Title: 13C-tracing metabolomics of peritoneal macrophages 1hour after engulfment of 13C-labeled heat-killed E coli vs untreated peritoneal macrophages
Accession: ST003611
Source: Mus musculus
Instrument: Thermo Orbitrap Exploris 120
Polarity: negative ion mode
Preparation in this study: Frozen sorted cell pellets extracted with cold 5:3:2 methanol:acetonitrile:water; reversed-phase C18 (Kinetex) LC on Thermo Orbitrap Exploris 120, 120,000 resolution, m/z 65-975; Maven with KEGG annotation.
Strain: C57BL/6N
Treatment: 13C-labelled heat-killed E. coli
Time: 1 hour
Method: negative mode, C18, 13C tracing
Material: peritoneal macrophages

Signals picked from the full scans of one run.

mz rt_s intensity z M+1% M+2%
143.071 38 6.7e5 - - -
157.051 38 6.4e5 - - -
301.093 38 6.1e5 - - -
333.156 38 5.6e5 - - -
159.066 38 5.5e5 - - -
101.024 38 5.4e5 - - -
145.051 38 5.1e5 - - -
293.114 38 4.3e5 - - -
199.061 38 4.3e5 - - -
169.051 38 4.2e5 - - -
245.067 38 4.2e5 - - -
219.087 38 3.4e5 - - -
87.045 38 3.2e5 - - -
219.081 38 2.5e5 - - -
115.040 38 2.4e5 - - -
373.150 38 1.1e6 - - -
258.146 38 1.0e6 - - -
317.161 38 1.0e6 - - -
387.166 38 1.0e6 - - -
136.108 38 1.0e6 - - -
159.103 38 1.0e6 - - -
183.103 38 9.4e5 - - -
148.044 38 9.3e5 - - -
164.072 38 9.2e5 - - -
341.124 38 9.1e5 - - -
303.145 38 8.8e5 - - -
283.082 38 8.4e5 - - -
401.182 38 8.3e5 - - -
385.150 38 8.3e5 - - -
197.082 38 8.2e5 - - -
403.197 38 8.0e5 - - -
245.139 38 7.9e5 - - -
169.087 38 7.6e5 - - -
347.171 38 7.6e5 - - -
347.135 38 7.5e5 - - -
247.119 38 7.5e5 - - -
241.072 38 7.5e5 - - -
371.135 38 7.4e5 - - -
145.087 38 7.4e5 - - -
297.098 38 7.4e5 - - -
112.988 38 7.3e5 - - -
289.093 38 7.1e5 - - -
261.098 38 7.1e5 - - -
417.177 38 7.1e5 - - -
345.119 38 7.0e5 - - -
399.166 38 6.8e5 - - -
111.009 38 6.7e5 - - -
121.030 38 6.7e5 - - -
134.047 38 6.7e5 - - -
311.113 38 6.5e5 - - -
369.156 38 6.5e5 - - -
357.119 38 6.3e5 - - -
403.161 38 6.2e5 - - -
239.078 38 6.1e5 - - -
325.129 38 6.1e5 - - -
151.026 38 5.3e5 - - -
233.030 38 5.2e5 - - -
173.082 38 5.1e5 - - -
229.072 38 5.1e5 - - -
275.150 38 4.5e5 - - -
305.124 38 4.4e5 - - -
127.040 38 4.3e5 - - -
178.051 38 4.3e5 - - -
167.071 38 4.2e5 - - -
281.103 38 3.9e5 - - -
233.103 38 3.7e5 - - -
135.031 38 3.5e5 - - -
189.113 38 3.5e5 - - -
101.061 38 3.5e5 - - -
247.082 38 3.3e5 - - -
254.015 38 3.2e5 - - -
307.112 38 3.2e5 - - -
155.071 38 3.2e5 - - -
115.076 38 2.8e5 - - -
155.108 38 2.7e5 - - -
126.905 38 2.5e5 - - -
157.123 38 2.5e5 - - -
73.029 38 1.9e5 - - -
112.052 38 1.7e5 - - -
95.025 38 1.6e5 - - -
395.135 38 1.4e5 - - -
341.197 38 1.2e5 - - -
243.009 38 7.0e5 - - -
210.983 38 3.6e5 - - -
202.120 38 1.2e5 - - -
178.973 39 6.3e5 - - -
260.976 39 4.2e5 - - -
190.955 39 7.1e5 - - -
118.970 39 3.0e5 - - -
116.972 39 9.1e5 - - -
432.931 39 4.2e5 - - -
350.927 39 3.8e5 - - -
287.977 39 3.1e5 - - -
456.892 39 1.4e5 - - -
408.933 39 1.2e5 - - -
508.938 39 1.1e5 - - -
326.966 40 9.5e5 - - -
396.972 40 8.7e5 1 11 -
354.961 40 8.6e5 - - -
282.958 40 6.4e5 - - -
